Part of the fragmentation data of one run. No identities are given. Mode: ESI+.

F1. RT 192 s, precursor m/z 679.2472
{"m_z": [81.0359,151.0793,181.0500,189.1287,223.1474,320.1205,323.1238,337.1004,338.1047,339.1259,339.1790,341.1678,365.1358,366.1187,379.1729],
 "rel": [34,30,61,32,39,35,33,335,72,32,56,37,1000,174,36]}

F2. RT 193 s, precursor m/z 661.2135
{"m_z": [159.0961,161.1248,168.0966,177.0528,181.0491,181.0875,182.0253,265.0742,297.1491,301.0778,301.1180,311.1771,315.1204,317.0556,319.1164,319.1551,320.1224,343.1013,349.2095,351.1642,382.0456,403.1460],
 "rel": [128,115,128,200,1000,103,179,140,122,126,112,168,192,131,181,113,168,215,160,117,110,257]}

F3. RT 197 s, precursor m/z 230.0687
{"m_z": [105.0136,105.0343,106.0362,149.0481,150.0297,150.0654,151.0646,160.9774,160.9893,161.0204,161.9854,163.0193,178.9882,181.0383,193.0945,197.0076,207.0507,212.1006,213.1005,215.0205,216.0145,230.0701],
 "rel": [108,1000,172,112,83,432,205,114,111,115,62,101,94,117,85,436,300,463,85,548,74,351]}

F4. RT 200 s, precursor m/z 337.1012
{"m_z": [105.0401,130.0505,159.0354,162.0827,179.1010,190.1487,194.1567,198.0142,211.0564,221.0314,231.0859,235.0873,247.1720,277.0457,279.1606,284.1611,309.0428,309.2458,319.1834,335.1032,335.1767,337.1006],
 "rel": [31,22,24,49,28,28,21,22,43,25,27,23,20,36,24,31,20,34,33,33,30,1000]}

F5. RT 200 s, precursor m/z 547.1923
{"m_z": [197.0419,233.0751,234.0752,337.1044,337.1933,338.1038,339.1252],
 "rel": [34,208,61,1000,33,222,31]}

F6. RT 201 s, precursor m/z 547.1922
{"m_z": [181.0519,233.0793,337.1022,337.1574,338.1120,339.0956],
 "rel": [55,162,1000,44,209,33]}

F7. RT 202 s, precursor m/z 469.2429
{"m_z": [89.0587,91.0575,125.0592,135.1162,137.0522,177.0825,221.1282,221.1557,233.0676,233.1008,237.0815,248.0165,249.1422,259.1175,261.1111,262.1258,307.1485,447.1544,451.2659,454.1730,467.2520,467.2816],
 "rel": [228,255,239,224,216,224,332,216,305,235,243,286,232,290,1000,247,290,251,224,224,402,321]}

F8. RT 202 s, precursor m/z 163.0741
{"m_z": [103.0573,105.0316,131.0451,163.0722],
 "rel": [38,214,197,1000]}

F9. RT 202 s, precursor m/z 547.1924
{"m_z": [182.0561,233.0492,233.0858,234.0734,335.1794,337.1031,338.1024,544.2751],
 "rel": [36,51,108,32,70,1000,228,31]}

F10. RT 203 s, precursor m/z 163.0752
{"m_z": [103.0534,105.0344,163.0730],
 "rel": [68,306,1000]}

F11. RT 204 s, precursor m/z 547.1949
{"m_z": [181.0528,233.0753,335.1837,337.1020,338.0994,339.1539,365.1396],
 "rel": [36,160,48,1000,128,36,31]}

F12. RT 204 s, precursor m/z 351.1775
{"m_z": [103.0558,149.0592,217.1140,231.0941,234.9817,235.0835,235.1308,236.0932,256.1064,277.2263,289.1464,289.1935,293.1431,294.1796,300.0276,329.1175,332.2207,334.1450,335.1616,349.1739,349.2052,351.1794],
 "rel": [128,99,145,99,110,179,108,170,138,110,151,101,241,108,122,115,151,119,110,188,257,1000]}

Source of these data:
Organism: Homo sapiens
Acquired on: maXis
Study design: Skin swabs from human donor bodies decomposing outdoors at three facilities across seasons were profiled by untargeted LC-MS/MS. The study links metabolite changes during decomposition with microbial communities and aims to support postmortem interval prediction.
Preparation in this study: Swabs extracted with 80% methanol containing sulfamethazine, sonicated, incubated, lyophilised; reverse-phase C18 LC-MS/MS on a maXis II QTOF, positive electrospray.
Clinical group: deceased
Extract: 80% methanol
Material: skin swab
Method: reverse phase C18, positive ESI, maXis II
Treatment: decomposition of donor body outdoors
Project: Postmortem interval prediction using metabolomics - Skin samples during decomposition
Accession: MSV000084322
